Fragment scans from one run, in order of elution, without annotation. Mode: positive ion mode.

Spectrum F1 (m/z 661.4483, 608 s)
short [≤ 15 %]: 187.988 235.136 293.710 314.221 318.938 388.854 388.897 500.717 594.256 643.466 647.474 658.426 659.351
medium [15–50 %]: 226.952 407.221 659.458 659.495
tall [> 50 %]: 661.452

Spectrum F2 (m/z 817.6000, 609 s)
short [≤ 15 %]: 317.208 319.224 425.182 519.290 522.315 535.304 538.294 578.499 581.319 705.420 787.535 803.520 815.624
medium [15–50 %]: 521.304 786.541 787.033
tall [> 50 %]: 815.528 817.604

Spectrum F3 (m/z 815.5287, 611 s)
short [≤ 15 %]: 158.961 161.136 219.215 232.088 317.208 521.306 522.319 535.290 536.291 537.299 578.506 653.470 709.455 787.035 811.542 813.441
medium [15–50 %]: 786.536
tall [> 50 %]: 815.527

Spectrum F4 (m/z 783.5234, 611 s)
short [≤ 15 %]: 223.096 226.951 243.077 315.104 418.292 681.409
medium [15–50 %]: 186.044 301.089 373.113 385.184 415.159 497.312 505.344 569.326 640.415 682.430 780.502
tall [> 50 %]: 783.519

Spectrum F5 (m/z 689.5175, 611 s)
short [≤ 15 %]: 123.079 149.135 177.085 268.228 284.831 323.074 357.220 382.097 387.211 411.134 532.364 535.279 607.393 653.608 686.439 687.317 687.537
tall [> 50 %]: 689.521

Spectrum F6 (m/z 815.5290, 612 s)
short [≤ 15 %]: 121.100 181.032 320.861 325.243 362.928 491.272 495.352 615.400 632.502 654.565 720.746 811.546 813.612
medium [15–50 %]: 521.305 535.283 786.542 787.034
tall [> 50 %]: 815.530

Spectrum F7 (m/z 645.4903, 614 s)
short [≤ 15 %]: 226.949 284.261 298.254 406.235 423.217 430.912 484.932 514.344 562.515 602.079 604.396 614.375 642.482 642.546 643.604
medium [15–50 %]: 330.290 643.482
tall [> 50 %]: 645.491

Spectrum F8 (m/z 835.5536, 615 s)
short [≤ 15 %]: 566.891 635.377 637.377 649.394 692.446 705.417 721.447 818.538
medium [15–50 %]: 226.953 301.086 413.212 522.322 593.325 706.410 767.525 833.527 833.534
tall [> 50 %]: 835.552

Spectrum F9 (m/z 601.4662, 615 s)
short [≤ 15 %]: 142.935 224.248 226.952 266.266 291.300 333.340 343.213 430.908 498.887 504.480 541.557 582.467 598.537 599.417 599.467 599.555
medium [15–50 %]: 536.493
tall [> 50 %]: 601.465

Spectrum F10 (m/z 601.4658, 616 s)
short [≤ 15 %]: 147.115 226.950 299.196 331.294 352.267 376.323 411.223 413.738 425.360 473.893 537.494 567.382 598.545 598.913 599.421 599.550
medium [15–50 %]: 536.494
tall [> 50 %]: 601.465

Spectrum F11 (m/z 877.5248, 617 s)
short [≤ 15 %]: 400.852 451.373 487.368 495.290 524.334 541.324 563.309 595.349 695.434 703.306 830.537 873.770
medium [15–50 %]: 807.516 809.543 810.537 831.524 832.529
tall [> 50 %]: 875.641

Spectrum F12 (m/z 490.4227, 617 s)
short [≤ 15 %]: 223.215 247.055 276.158 304.098 305.140 308.326 372.314 441.783 474.309 476.309 487.362 488.324 488.826
medium [15–50 %]: 106.076 217.084 288.920 308.896
tall [> 50 %]: 490.420

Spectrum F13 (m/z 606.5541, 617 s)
short [≤ 15 %]: 224.254 226.950 278.259 297.055 332.915 333.129 347.336 535.759 537.795 538.500 568.530 602.476
medium [15–50 %]: 537.498 603.476 603.499 604.505 606.549
tall [> 50 %]: 536.494

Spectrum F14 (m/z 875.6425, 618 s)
short [≤ 15 %]: 226.954 385.184 471.100 495.293 536.289 564.331 583.341 613.471 773.518 791.528 810.536 811.552 831.522 833.523 838.054 873.696
medium [15–50 %]: 809.546
tall [> 50 %]: 875.643

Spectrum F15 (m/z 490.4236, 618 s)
medium [15–50 %]: 95.085 106.074 119.087 149.025 185.058 288.923 320.864 354.911 375.319 378.906 418.851 429.285 447.899 450.282 455.433 488.376 488.504
tall [> 50 %]: 490.424

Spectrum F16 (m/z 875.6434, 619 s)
short [≤ 15 %]: 281.069 313.177 385.182 396.347 447.900 523.321 537.314 562.548 578.502 679.404 707.429 757.995 773.571 811.552 832.527 873.703
medium [15–50 %]: 809.544
tall [> 50 %]: 875.645

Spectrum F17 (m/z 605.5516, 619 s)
short [≤ 15 %]: 159.124 266.257 276.268 327.264 346.288 423.441 470.477 483.430 535.751 536.562 538.500 602.939 603.406 603.504
medium [15–50 %]: 537.496 602.471 605.554
tall [> 50 %]: 536.494

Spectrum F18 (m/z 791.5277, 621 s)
short [≤ 15 %]: 226.946 311.256 319.226 329.247 337.286 496.288 497.311 521.313 537.303 553.480 613.487 621.563 787.037 787.530 789.642
medium [15–50 %]: 495.294 789.518
tall [> 50 %]: 791.527

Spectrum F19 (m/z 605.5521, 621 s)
short [≤ 15 %]: 227.085 278.289 423.414 468.941 480.428 494.462 507.474 538.411 538.498 589.481 603.460
medium [15–50 %]: 266.260 537.497 602.466 603.415 603.501 605.553
tall [> 50 %]: 536.495

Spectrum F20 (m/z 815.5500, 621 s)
short [≤ 15 %]: 216.923 322.171 325.211 326.292 327.285 418.285 479.399 489.355 522.601 579.509 624.052 779.371 786.360 811.549 812.554 813.582 813.849
tall [> 50 %]: 815.550

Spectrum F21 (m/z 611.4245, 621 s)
short [≤ 15 %]: 121.109 133.987 173.124 195.106 227.956 252.168 296.229 300.254 330.316 340.280 537.494 562.378 589.376 608.546 609.450
medium [15–50 %]: 330.288 538.516
tall [> 50 %]: 611.423

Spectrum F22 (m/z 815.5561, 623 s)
short [≤ 15 %]: 186.120 264.026 270.981 310.198 327.130 448.957 495.914 522.596 539.385 578.512 611.151 688.395 709.455 746.622 812.535 813.078
medium [15–50 %]: 811.546
tall [> 50 %]: 815.551

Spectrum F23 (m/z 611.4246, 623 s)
short [≤ 15 %]: 121.094 123.119 135.000 147.117 183.111 224.242 315.206 330.287 340.221 344.264 570.383 590.462 594.517 608.464 608.564 609.450 609.547
tall [> 50 %]: 611.422

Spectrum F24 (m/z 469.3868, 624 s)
short [≤ 15 %]: 172.117 184.887 192.062 200.947 237.980 242.298 305.118 331.786 466.433 467.312 467.372 467.432
medium [15–50 %]: 466.533 467.538
tall [> 50 %]: 469.385

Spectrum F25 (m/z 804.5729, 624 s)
short [≤ 15 %]: 430.908 497.314 535.297 591.512 625.414 693.460
medium [15–50 %]: 226.951 302.206 511.242 679.399 679.417 680.444 708.437 709.452 791.525 804.575
tall [> 50 %]: 707.428 721.447

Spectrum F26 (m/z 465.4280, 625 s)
short [≤ 15 %]: 158.960 195.114 207.894 226.950 234.892 242.286 242.307 321.042 339.062 375.073 401.339 447.411 448.407 462.267 462.369 463.347 463.407
tall [> 50 %]: 465.427

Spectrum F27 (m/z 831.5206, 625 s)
medium [15–50 %]: 299.068 339.181 567.310 608.345 621.362 635.358 705.420 713.546
tall [> 50 %]: 301.087 373.108 457.208 537.303 553.296 593.339 707.437 714.558 817.542 831.512

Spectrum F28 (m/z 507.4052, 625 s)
medium [15–50 %]: 133.106 137.132 149.130 169.156 170.084 226.960 263.093 291.721 313.284 319.258 341.239 444.391 478.549 484.072 486.418 504.452 505.405
tall [> 50 %]: 507.403

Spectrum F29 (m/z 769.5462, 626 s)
medium [15–50 %]: 226.951 229.143 277.216 314.276 351.250 430.912 468.376 508.402 590.474 607.491 634.874 765.515 766.509 769.551
tall [> 50 %]: 313.274 467.371 507.405 589.483

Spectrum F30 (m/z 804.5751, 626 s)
short [≤ 15 %]: 457.201 583.341
medium [15–50 %]: 301.087 313.275 362.925 373.112 377.262 385.182 569.329 591.500 669.412 679.435 680.447 681.446 712.435
tall [> 50 %]: 497.308 721.451 791.525

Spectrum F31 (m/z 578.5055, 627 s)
short [≤ 15 %]: 147.118 173.138 189.162 196.175 203.182 215.179 229.196 306.895 308.271 309.279 320.272 329.279 330.292 331.292 466.028 511.225 576.485
tall [> 50 %]: 578.505

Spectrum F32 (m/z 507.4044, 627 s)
medium [15–50 %]: 99.086 166.087 186.080 217.117 293.168 306.902 316.066 379.942 398.335 445.368 468.422 487.338 503.260 504.450 504.801 505.316 505.452
tall [> 50 %]: 507.406

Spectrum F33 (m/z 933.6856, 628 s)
short [≤ 15 %]: 146.116 226.949 353.143 362.944 466.434 489.840 492.888 494.440 495.556 496.558 553.530 573.253 639.253 649.535 689.316
medium [15–50 %]: 465.426 494.565
tall [> 50 %]: 933.684

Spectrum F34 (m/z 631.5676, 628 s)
short [≤ 15 %]: 90.974 158.966 177.054 226.951 292.279 362.921 373.185 430.904 560.492 564.510 585.323 611.402 628.456 629.420 629.486
medium [15–50 %]: 563.513 631.566
tall [> 50 %]: 562.509

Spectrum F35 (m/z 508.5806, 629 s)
short [≤ 15 %]: 123.113 142.946 171.056 172.000 215.101 226.951 230.052 256.295 307.788 310.237 333.794 346.780 444.443 506.355 506.452
medium [15–50 %]: 505.448
tall [> 50 %]: 508.578

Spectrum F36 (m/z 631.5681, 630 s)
short [≤ 15 %]: 147.112 155.066 158.966 183.097 226.953 281.131 292.273 362.925 430.909 467.379 534.497 560.487 564.512 628.564 629.498
medium [15–50 %]: 563.511 631.567
tall [> 50 %]: 562.509

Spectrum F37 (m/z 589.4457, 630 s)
short [≤ 15 %]: 163.147 173.129 177.165 184.892 257.250 277.257 320.871 331.203 462.412 521.336 587.421
medium [15–50 %]: 261.219 313.272 335.256 522.451 573.485 587.545
tall [> 50 %]: 589.439

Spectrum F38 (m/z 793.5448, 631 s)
short [≤ 15 %]: 175.132 226.949 229.144 313.274 319.225 351.244 495.289 496.293 497.309 498.309 537.302 538.312 539.318 615.495 790.569 790.608
medium [15–50 %]: 791.527
tall [> 50 %]: 793.543

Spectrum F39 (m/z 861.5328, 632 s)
short [≤ 15 %]: 301.102 339.186 424.486 498.305 535.287 594.344 792.535 795.555 813.514 815.508
medium [15–50 %]: 495.286 521.292 522.591 523.598 537.300 791.527 794.543
tall [> 50 %]: 793.541

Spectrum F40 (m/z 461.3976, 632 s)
short [≤ 15 %]: 459.376
tall [> 50 %]: 461.398

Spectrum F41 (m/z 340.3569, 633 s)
short [≤ 15 %]: 142.127 184.893 190.897 303.303 321.317 338.340
tall [> 50 %]: 340.355

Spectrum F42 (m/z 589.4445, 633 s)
short [≤ 15 %]: 173.127 226.950 296.339 313.277 320.866 335.256 351.264 405.236 436.366 455.186 522.450 524.488 555.378 573.483 586.471 587.412
medium [15–50 %]: 587.546
tall [> 50 %]: 589.442

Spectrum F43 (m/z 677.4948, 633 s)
short [≤ 15 %]: 215.093 215.180 226.947 240.261 241.116 309.225 315.125 348.288 410.312 439.266 481.575 527.384 530.451 561.038 673.425 675.466 675.566
tall [> 50 %]: 677.495

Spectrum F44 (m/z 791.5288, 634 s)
short [≤ 15 %]: 107.970 226.953 229.142 319.229 339.289 495.294 496.292 498.308 509.271 510.274 523.312 537.302 537.420 538.307 607.484 789.516
medium [15–50 %]: 497.307
tall [> 50 %]: 791.527

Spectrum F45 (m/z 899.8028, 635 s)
short [≤ 15 %]: 158.961 226.955 301.221 339.189 401.284 441.291 466.431 466.532 563.316 747.471 761.809 835.572 836.456 857.520 897.594
medium [15–50 %]: 462.403 463.402
tall [> 50 %]: 461.396

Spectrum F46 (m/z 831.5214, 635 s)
medium [15–50 %]: 229.085 288.931 331.295 435.731 458.212 704.232 707.419 748.477 818.598 828.625 831.515
tall [> 50 %]: 226.951 273.203 461.409 523.323 705.420 747.469 817.544

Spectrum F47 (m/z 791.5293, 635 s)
short [≤ 15 %]: 226.951 229.140 242.928 262.204 313.275 363.929 495.294 497.315 498.326 512.290 537.302 538.311 591.509 592.806 721.539 771.530 789.604
tall [> 50 %]: 791.527

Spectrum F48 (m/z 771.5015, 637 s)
short [≤ 15 %]: 109.098 158.964 335.265 362.929 430.917 493.272 498.910 499.920 519.299 520.306 566.896 589.478 609.433 768.692 769.573 769.696
medium [15–50 %]: 226.951
tall [> 50 %]: 771.500

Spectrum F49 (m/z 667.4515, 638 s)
short [≤ 15 %]: 105.979 227.956 307.184 353.229 355.296 362.932 600.774 601.474 602.454 623.429 634.866 664.562 665.569 667.448
medium [15–50 %]: 226.952 665.455
tall [> 50 %]: 599.465 600.465

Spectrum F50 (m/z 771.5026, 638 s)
short [≤ 15 %]: 158.960 226.951 309.242 311.255 313.274 331.297 362.928 453.294 465.442 494.279 498.899 520.299 566.888 607.503 769.549
medium [15–50 %]: 493.277 519.289
tall [> 50 %]: 771.499

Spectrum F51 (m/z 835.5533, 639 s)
short [≤ 15 %]: 702.845 833.530
medium [15–50 %]: 226.951 294.940 362.930 391.267 425.176 429.165 523.325 566.889 708.434 709.445 771.498 772.493 819.528 833.495
tall [> 50 %]: 707.432 835.552

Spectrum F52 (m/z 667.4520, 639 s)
short [≤ 15 %]: 158.962 237.219 311.250 334.270 363.924 373.143 408.250 463.405 601.461 621.431 664.520 665.543 667.451
medium [15–50 %]: 226.954 353.231 600.468 665.457
tall [> 50 %]: 599.463

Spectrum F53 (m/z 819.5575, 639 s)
short [≤ 15 %]: 336.267 387.845 506.223 523.324 662.122 807.636 816.865 817.204
medium [15–50 %]: 226.950 495.280 521.306 578.504 815.556 817.065
tall [> 50 %]: 816.055 816.556 817.543 819.560

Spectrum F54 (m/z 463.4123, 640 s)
short [≤ 15 %]: 119.092 135.056 158.965 202.899 226.952 237.115 331.153 352.803 377.861 421.731 425.327 428.230 434.397 447.440 460.274 460.813
medium [15–50 %]: 461.397
tall [> 50 %]: 463.412

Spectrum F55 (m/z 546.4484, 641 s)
short [≤ 15 %]: 130.161 185.109 195.081 226.213 226.949 263.132 274.197 320.868 331.229 362.923 377.335 420.351 472.296 481.421 496.332 526.686 544.495
tall [> 50 %]: 546.448

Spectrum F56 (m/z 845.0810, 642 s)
short [≤ 15 %]: 163.115 273.186 299.193 300.185 301.186 353.270 362.919 456.837 483.442 522.589 604.303 815.566 816.080 841.551 843.104 843.565
medium [15–50 %]: 226.949
tall [> 50 %]: 845.083

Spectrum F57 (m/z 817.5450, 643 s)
short [≤ 15 %]: 158.965 399.180 430.040 537.299 538.312 589.892 608.374 761.690 814.421 814.779 815.055 815.438 815.722
medium [15–50 %]: 226.948 521.316 814.550
tall [> 50 %]: 815.559 817.543

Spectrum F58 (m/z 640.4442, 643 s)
short [≤ 15 %]: 106.969 189.018 219.089 283.274 339.183 437.109 467.407 520.595 583.922 597.443 599.456 600.478 637.386 637.532 638.456 638.522 638.572
tall [> 50 %]: 640.444

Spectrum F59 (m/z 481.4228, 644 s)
short [≤ 15 %]: 140.140 256.295 269.108 286.300 299.929 314.214 403.394 425.331 439.414 441.132 442.298 465.374 478.404 479.248 479.407
medium [15–50 %]: 206.040 441.291
tall [> 50 %]: 481.421

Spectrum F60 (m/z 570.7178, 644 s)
short [≤ 15 %]: 158.965 175.146 186.120 227.949 228.022 228.951 230.925 326.885 402.943 409.264 430.913 489.063 541.272 560.810 563.401 566.476
medium [15–50 %]: 567.504
tall [> 50 %]: 570.715

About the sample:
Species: Cyanobacteria
Mass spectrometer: maXis
Preparation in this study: Cyanobacterial extracts fractionated in 96-well plates, analyzed by LC-ESI-qToF MS/MS on a maXis instrument.
Study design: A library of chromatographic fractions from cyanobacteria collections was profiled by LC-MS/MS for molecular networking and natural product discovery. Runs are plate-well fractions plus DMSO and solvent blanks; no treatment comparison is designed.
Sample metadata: method: LC-ESI-qToF MS/MS, maXis
Project: Cyanobacteria
Accession: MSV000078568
